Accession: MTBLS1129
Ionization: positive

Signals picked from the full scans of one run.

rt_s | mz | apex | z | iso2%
252 | 674.257 | 1.3e4 | 3 | -
252 | 675.249 | 1.2e4 | - | -
252 | 574.932 | 1.0e4 | - | -
252 | 681.598 | 9.5e3 | 3 | -
252 | 681.764 | 9.4e3 | 2 | -
252 | 587.652 | 9.1e3 | - | -
252 | 586.804 | 8.3e3 | - | -
252 | 580.656 | 8.0e3 | - | -
252 | 805.499 | 7.9e3 | - | -
252 | 587.795 | 7.7e3 | - | -
252 | 814.507 | 7.3e3 | - | -
252 | 581.790 | 7.2e3 | - | -
252 | 806.492 | 7.0e3 | - | -
252 | 587.090 | 6.8e3 | - | -
252 | 815.304 | 6.7e3 | - | -
252 | 676.083 | 6.1e3 | - | -
252 | 588.360 | 5.9e3 | - | -
252 | 674.096 | 5.9e3 | 3 | -
252 | 675.915 | 5.6e3 | - | -
252 | 588.076 | 5.3e3 | - | -
252 | 588.216 | 5.1e3 | - | -
252 | 823.309 | 5.1e3 | - | -
252 | 805.295 | 5.0e3 | - | -
252 | 581.645 | 4.8e3 | - | -
252 | 806.295 | 4.8e3 | - | -
252 | 678.918 | 4.8e3 | - | -
252 | 814.708 | 4.7e3 | - | -
252 | 824.104 | 4.2e3 | - | -
252 | 786.594 | 3.9e3 | - | -
252 | 587.511 | 9.6e3 | - | -
252 | 586.944 | 9.2e3 | 1 | -
252 | 682.420 | 8.7e3 | 3 | -
252 | 581.218 | 8.5e3 | 1 | -
252 | 593.798 | 8.3e3 | 1 | -
252 | 689.104 | 7.9e3 | 1 | -
252 | 689.760 | 7.5e3 | 3 | -
252 | 593.094 | 6.4e3 | - | -
252 | 578.785 | 6.1e3 | - | -
252 | 599.522 | 5.7e3 | - | -
252 | 593.235 | 5.7e3 | - | -
252 | 593.656 | 5.4e3 | - | -
252 | 594.652 | 5.3e3 | - | -
252 | 683.252 | 5.3e3 | - | -
252 | 587.370 | 5.0e3 | - | -
252 | 824.301 | 4.2e3 | - | -
252 | 690.751 | 4.0e3 | - | -
252 | 594.226 | 3.9e3 | - | -
252 | 678.755 | 3.7e3 | - | -
252 | 690.590 | 3.7e3 | - | -
252 | 600.517 | 3.6e3 | - | -
252 | 593.943 | 7.7e3 | - | -
252 | 600.089 | 6.9e3 | - | -
252 | 697.262 | 6.3e3 | - | -
252 | 606.522 | 6.0e3 | - | -
252 | 696.440 | 5.7e3 | - | -
252 | 696.270 | 5.5e3 | 3 | -
252 | 688.936 | 5.5e3 | 3 | -
252 | 594.085 | 5.4e3 | - | -
252 | 594.509 | 5.2e3 | - | -
252 | 600.798 | 5.1e3 | - | -
252 | 697.097 | 5.0e3 | 3 | -
252 | 605.810 | 5.0e3 | - | -
252 | 689.593 | 4.6e3 | 3 | -
252 | 600.375 | 4.6e3 | - | -
252 | 823.116 | 4.6e3 | - | -
252 | 599.949 | 4.4e3 | - | -
252 | 605.957 | 4.0e3 | - | -
252 | 613.375 | 3.6e3 | - | -
252 | 711.123 | 3.1e3 | - | -
253 | 600.232 | 6.4e3 | - | -
253 | 612.667 | 5.6e3 | - | -
253 | 704.602 | 5.0e3 | - | -
253 | 606.374 | 4.8e3 | - | -
253 | 599.670 | 4.6e3 | - | -
253 | 832.116 | 4.6e3 | - | -
253 | 703.775 | 4.2e3 | - | -
253 | 840.727 | 3.9e3 | - | -
253 | 607.090 | 3.9e3 | - | -
253 | 606.806 | 3.7e3 | - | -
253 | 611.959 | 3.6e3 | - | -
253 | 612.960 | 3.6e3 | - | -
253 | 612.102 | 3.5e3 | - | -
253 | 841.912 | 3.4e3 | - | -
253 | 711.936 | 3.3e3 | - | -
253 | 840.922 | 3.1e3 | - | -
253 | 832.713 | 3.0e3 | - | -
253 | 471.183 | 1.6e4 | - | -
253 | 606.665 | 5.5e3 | - | -
253 | 612.813 | 5.0e3 | - | -
253 | 711.768 | 4.3e3 | - | -
253 | 703.612 | 4.3e3 | - | -
253 | 619.096 | 4.2e3 | - | -
253 | 618.959 | 4.0e3 | - | -
253 | 704.436 | 3.5e3 | 3 | -
253 | 619.239 | 3.2e3 | - | -
253 | 266.174 | 3.9e3 | - | -
254 | 261.110 | 5.8e3 | - | -
254 | 357.137 | 3.8e3 | - | -
254 | 272.936 | 9.0e3 | - | -
254 | 759.238 | 3.1e3 | - | -
255 | 307.179 | 7.1e3 | 1 | -
255 | 147.040 | 3.0e3 | - | -
256 | 314.135 | 5.3e3 | - | -
256 | 786.343 | 4.2e3 | - | -
256 | 479.142 | 2.5e4 | 1 | 104
256 | 929.035 | 9.4e3 | - | -
256 | 290.073 | 8.9e3 | - | -
256 | 851.867 | 7.4e3 | - | -
256 | 929.216 | 7.3e3 | - | -
256 | 929.402 | 4.8e3 | - | -
256 | 786.583 | 4.4e3 | - | -
256 | 852.035 | 3.8e3 | - | -
256 | 219.896 | 3.7e3 | - | -
257 | 929.126 | 7.4e3 | - | -
257 | 929.310 | 5.6e3 | - | -
257 | 786.417 | 3.6e3 | - | -
257 | 851.699 | 6.3e3 | - | -
258 | 272.933 | 8.8e3 | - | -
258 | 202.216 | 7.0e3 | - | -
258 | 398.341 | 3.0e3 | - | -
258 | 219.899 | 3.8e3 | - | -
259 | 257.975 | 5.3e3 | - | -
259 | 163.077 | 3.0e3 | - | -
260 | 759.570 | 3.1e3 | - | -
260 | 272.936 | 9.3e3 | - | -
260 | 165.046 | 5.0e3 | - | -
261 | 262.236 | 7.0e3 | - | -
261 | 918.220 | 3.9e3 | - | -
261 | 786.593 | 3.5e3 | - | -
262 | 412.282 | 3.4e3 | - | -
263 | 282.907 | 4.0e3 | - | -
264 | 245.138 | 7.4e3 | - | -
264 | 163.074 | 4.2e3 | - | -
264 | 244.225 | 3.4e3 | - | -
264 | 226.218 | 3.1e3 | - | -
264 | 246.151 | 3.2e3 | - | -
265 | 761.584 | 3.4e3 | - | -
265 | 627.533 | 4.2e3 | - | -
265 | 202.013 | 3.8e3 | - | -
266 | 231.907 | 6.7e3 | - | -
266 | 290.944 | 5.7e3 | - | -
266 | 786.595 | 3.5e3 | - | -
266 | 210.185 | 3.1e3 | - | -
266 | 272.936 | 9.9e3 | - | -
266 | 257.979 | 5.7e3 | - | -
266 | 236.999 | 3.5e3 | - | -
267 | 272.933 | 9.9e3 | - | -
268 | 759.571 | 3.0e3 | - | -
270 | 282.903 | 4.4e3 | - | -
270 | 219.899 | 4.2e3 | - | -
270 | 192.137 | 3.0e3 | - | -
271 | 316.055 | 1.3e4 | - | -
271 | 273.955 | 8.9e3 | - | -
271 | 280.100 | 6.9e3 | - | -
271 | 185.022 | 5.0e3 | - | -
271 | 168.023 | 3.4e3 | - | -
272 | 141.958 | 5.6e3 | - | -
272 | 257.975 | 6.0e3 | - | -
272 | 70.013 | 3.0e3 | - | -
272 | 181.122 | 3.0e3 | - | -
273 | 239.966 | 1.1e4 | - | -
273 | 786.597 | 3.0e3 | - | -
273 | 219.899 | 3.9e3 | - | -
274 | 557.224 | 4.3e3 | 1 | -
276 | 231.910 | 6.4e3 | - | -
276 | 287.173 | 1.0e4 | - | -
276 | 603.534 | 3.2e3 | 1 | -
277 | 301.075 | 5.3e3 | - | -
277 | 367.136 | 9.2e3 | 1 | -
277 | 282.903 | 4.4e3 | - | -
279 | 250.177 | 9.5e3 | - | -
279 | 760.580 | 6.5e3 | - | -
279 | 219.896 | 4.4e3 | - | -
280 | 279.092 | 1.1e4 | - | -
280 | 362.191 | 4.9e3 | - | -
282 | 272.936 | 9.9e3 | - | -
282 | 271.188 | 9.1e3 | 1 | -
283 | 344.212 | 4.4e3 | - | -
284 | 308.126 | 4.9e3 | - | -
285 | 261.110 | 3.7e3 | - | -
285 | 156.041 | 6.0e3 | - | -
286 | 257.979 | 5.4e3 | - | -
286 | 167.549 | 3.3e3 | - | -
286 | 282.907 | 4.6e3 | - | -
286 | 219.899 | 4.4e3 | - | -
287 | 359.289 | 6.9e3 | 1 | -
287 | 786.592 | 3.1e3 | - | -
288 | 257.979 | 5.6e3 | - | -
288 | 171.992 | 4.0e3 | - | -
289 | 215.092 | 4.8e3 | - | -
289 | 282.903 | 4.8e3 | - | -
289 | 236.999 | 3.3e3 | - | -
290 | 353.156 | 7.3e3 | - | -
291 | 167.552 | 3.0e3 | - | -
291 | 309.131 | 1.8e4 | 1 | -
291 | 82.014 | 4.4e3 | - | -
291 | 365.279 | 3.3e3 | - | -
292 | 272.933 | 1.0e4 | - | -
292 | 232.927 | 1.1e4 | - | -
292 | 231.907 | 6.8e3 | - | -
292 | 760.587 | 6.0e3 | - | -
292 | 255.157 | 4.2e3 | - | -
292 | 282.907 | 4.9e3 | - | -
292 | 185.115 | 4.3e3 | - | -
293 | 219.896 | 4.6e3 | - | -
293 | 350.138 | 3.3e3 | - | -
294 | 256.954 | 4.1e3 | - | -
294 | 239.966 | 1.2e4 | - | -
294 | 171.141 | 3.6e3 | - | -
294 | 260.925 | 3.5e3 | - | -
294 | 256.263 | 3.3e3 | - | -
294 | 171.138 | 3.4e3 | - | -
294 | 414.296 | 4.0e3 | - | -
295 | 130.967 | 2.3e4 | - | -
295 | 90.526 | 4.8e3 | - | -
296 | 112.978 | 1.3e4 | - | -
296 | 318.299 | 4.1e3 | 1 | -
297 | 231.910 | 6.0e3 | - | -
297 | 154.004 | 3.3e3 | - | -
298 | 344.219 | 4.2e3 | - | -
299 | 616.176 | 2.6e4 | 1 | 7
299 | 245.080 | 4.9e3 | - | -
299 | 358.228 | 3.4e3 | - | -
299 | 288.291 | 1.2e4 | 1 | -
299 | 282.903 | 5.0e3 | - | -
299 | 245.077 | 4.8e3 | - | -
299 | 385.306 | 8.0e3 | 1 | -
300 | 231.907 | 8.2e3 | - | -
300 | 414.298 | 5.3e3 | - | -
301 | 316.055 | 1.3e4 | - | -
301 | 167.012 | 2.4e4 | - | -
301 | 184.003 | 1.3e4 | - | -
301 | 272.936 | 1.0e4 | - | -
301 | 176.554 | 3.4e3 | - | -
301 | 158.961 | 9.4e3 | - | -
301 | 169.045 | 5.7e3 | - | -
302 | 236.999 | 3.3e3 | - | -
302 | 272.257 | 9.7e3 | - | -
302 | 254.246 | 7.0e3 | 1 | -
302 | 90.507 | 4.7e3 | - | -
303 | 165.046 | 4.2e3 | - | -
303 | 260.238 | 3.3e3 | - | -
304 | 126.989 | 5.2e3 | - | -
304 | 176.971 | 3.2e3 | - | -
305 | 257.979 | 5.1e3 | - | -
306 | 627.531 | 3.9e3 | - | -
306 | 443.231 | 6.5e3 | 1 | -
306 | 90.527 | 5.5e3 | - | -
306 | 529.372 | 3.2e3 | - | -
306 | 215.158 | 2.5e4 | 1 | -
306 | 491.229 | 1.8e4 | 1 | 52
306 | 535.205 | 1.0e4 | 1 | 103
306 | 318.106 | 7.9e3 | 1 | 50
307 | 244.264 | 3.5e3 | - | -
308 | 225.911 | 3.3e3 | - | -
308 | 129.979 | 3.8e3 | - | -
309 | 208.943 | 4.8e3 | - | -
309 | 254.246 | 7.4e3 | 1 | -
310 | 348.214 | 4.4e3 | - | -
310 | 214.252 | 1.3e4 | 1 | -
310 | 239.966 | 1.2e4 | - | -
310 | 348.989 | 4.5e3 | - | -
310 | 169.976 | 3.0e3 | - | -
311 | 350.988 | 4.5e3 | - | -
311 | 329.001 | 3.1e3 | - | -
311 | 219.896 | 4.5e3 | - | -
311 | 419.241 | 3.5e3 | - | -
312 | 327.178 | 3.5e3 | - | -
312 | 218.151 | 5.1e3 | - | -
312 | 256.299 | 7.0e3 | 1 | -
312 | 288.291 | 5.0e3 | - | -
313 | 257.979 | 5.1e3 | - | -
313 | 272.936 | 1.1e4 | - | -
313 | 228.267 | 4.1e3 | - | -
314 | 230.246 | 2.5e4 | 1 | -
314 | 344.276 | 4.0e3 | - | -
315 | 261.110 | 3.1e3 | - | -
316 | 282.903 | 4.6e3 | - | -
316 | 238.216 | 5.0e3 | - | -
317 | 839.462 | 4.6e3 | - | -
317 | 839.256 | 3.5e3 | - | -
317 | 603.529 | 3.4e3 | - | -
317 | 839.864 | 3.0e3 | - | -
318 | 839.665 | 4.3e3 | - | -
319 | 174.127 | 1.4e4 | 1 | -
319 | 257.975 | 4.9e3 | - | -
320 | 298.277 | 4.9e3 | - | -
320 | 256.954 | 4.3e3 | - | -
320 | 298.273 | 4.7e3 | - | -
320 | 209.191 | 4.2e3 | 1 | -
321 | 168.028 | 3.5e3 | - | -
321 | 324.234 | 1.0e4 | 1 | 7
324 | 168.023 | 3.5e3 | - | -
324 | 453.169 | 6.5e3 | 1 | -
325 | 437.193 | 2.0e4 | 1 | 4
325 | 415.211 | 6.6e3 | - | -
325 | 514.317 | 4.1e3 | 1 | -
326 | 362.173 | 5.5e3 | - | -
326 | 268.261 | 3.0e3 | - | -
327 | 238.109 | 2.3e4 | 2 | -
327 | 325.138 | 1.1e4 | 1 | -
327 | 307.127 | 9.3e3 | 1 | -
327 | 159.076 | 9.3e3 | - | -
327 | 482.321 | 6.3e3 | 1 | -
327 | 521.218 | 6.0e3 | 1 | -
329 | 761.592 | 3.4e3 | - | -
329 | 293.209 | 9.0e3 | 1 | -
329 | 337.233 | 4.4e3 | 1 | -
330 | 395.325 | 5.8e3 | 1 | -
330 | 468.309 | 3.7e3 | 1 | -
330 | 226.145 | 3.4e3 | - | -
330 | 134.117 | 8.9e3 | - | -
330 | 457.231 | 5.0e3 | 1 | -
331 | 88.954 | 2.0e4 | - | -
331 | 316.056 | 1.3e4 | - | -
331 | 318.877 | 1.1e4 | - | -
331 | 188.920 | 1.0e4 | - | -
331 | 280.098 | 7.7e3 | - | -
331 | 100.113 | 4.6e3 | - | -
331 | 216.950 | 4.2e3 | - | -
331 | 77.039 | 3.8e3 | - | -
331 | 229.142 | 3.3e3 | - | -
331 | 603.534 | 3.9e3 | - | -
331 | 167.549 | 3.3e3 | - | -
331 | 539.208 | 1.3e4 | 1 | -
331 | 257.975 | 4.8e3 | - | -
331 | 149.081 | 3.0e3 | - | -
332 | 531.266 | 6.0e3 | 1 | -
332 | 236.999 | 3.0e3 | - | -
333 | 272.933 | 1.0e4 | - | -
333 | 272.200 | 8.9e3 | 1 | -
333 | 258.278 | 5.6e3 | - | -
333 | 256.168 | 3.4e3 | - | -
334 | 318.299 | 5.6e3 | 1 | -
335 | 288.200 | 5.4e3 | 1 | -
335 | 229.142 | 3.0e3 | - | -
336 | 437.195 | 3.9e3 | - | -
336 | 455.383 | 1.4e4 | 1 | -
337 | 175.132 | 5.8e3 | - | -
337 | 375.211 | 3.2e3 | - | -
337 | 382.316 | 1.0e4 | 1 | -
337 | 375.218 | 3.0e3 | - | -
337 | 149.060 | 5.3e3 | - | -
337 | 490.289 | 4.6e3 | 1 | -
337 | 790.555 | 3.8e3 | - | -
337 | 552.260 | 3.2e3 | - | -
338 | 104.107 | 1.1e4 | - | -
338 | 321.130 | 8.9e3 | 1 | -
338 | 253.633 | 8.0e3 | 2 | -
338 | 353.078 | 3.0e3 | 1 | -
338 | 370.352 | 4.9e3 | - | -
339 | 263.198 | 5.1e3 | - | -
340 | 396.311 | 4.8e3 | 1 | -
340 | 518.324 | 9.3e3 | 1 | -
341 | 350.253 | 6.4e3 | 1 | -
341 | 384.295 | 3.1e3 | 1 | -
341 | 217.104 | 3.3e3 | - | -
342 | 218.151 | 4.7e3 | - | -
342 | 149.081 | 3.0e3 | - | -
342 | 229.269 | 5.0e3 | - | -
342 | 316.320 | 3.6e3 | 1 | -
343 | 73.532 | 3.6e3 | - | -
343 | 236.999 | 3.1e3 | - | -
344 | 257.975 | 4.5e3 | - | -
344 | 217.101 | 3.1e3 | - | -
344 | 300.288 | 2.7e4 | 1 | 5
344 | 284.292 | 1.8e4 | 1 | -
344 | 322.271 | 1.0e4 | 1 | -
344 | 149.059 | 6.6e3 | - | -
344 | 266.284 | 6.2e3 | 1 | -
344 | 290.143 | 5.7e3 | 1 | -
345 | 252.269 | 6.3e3 | - | -
345 | 264.268 | 4.8e3 | - | -
346 | 358.165 | 3.2e3 | - | -
347 | 452.275 | 1.5e4 | 1 | -
347 | 416.337 | 7.1e3 | 1 | -
348 | 229.142 | 3.1e3 | - | -
348 | 267.139 | 4.3e3 | - | -
348 | 242.282 | 8.4e3 | 1 | -
349 | 578.276 | 4.8e3 | 1 | -
349 | 370.355 | 6.1e3 | - | -
349 | 266.638 | 1.4e4 | - | -
349 | 229.139 | 3.1e3 | - | -
350 | 255.193 | 2.5e4 | 1 | -
350 | 270.622 | 4.5e3 | - | -
350 | 482.325 | 4.4e3 | 1 | -
350 | 524.271 | 4.1e3 | 1 | -
350 | 540.240 | 4.1e3 | - | -
350 | 479.186 | 3.0e3 | 1 | -
350 | 258.278 | 9.0e3 | 1 | -
350 | 516.306 | 6.6e3 | 1 | -
350 | 497.196 | 4.3e3 | 1 | -
350 | 361.272 | 1.2e4 | 1 | 5
351 | 300.221 | 1.5e4 | 1 | -
351 | 304.300 | 7.9e3 | 1 | -
351 | 322.295 | 3.6e3 | - | -
351 | 125.087 | 3.0e3 | - | -
351 | 277.236 | 8.0e3 | 1 | -
351 | 282.907 | 4.5e3 | 3 | -
352 | 321.261 | 1.5e4 | - | -
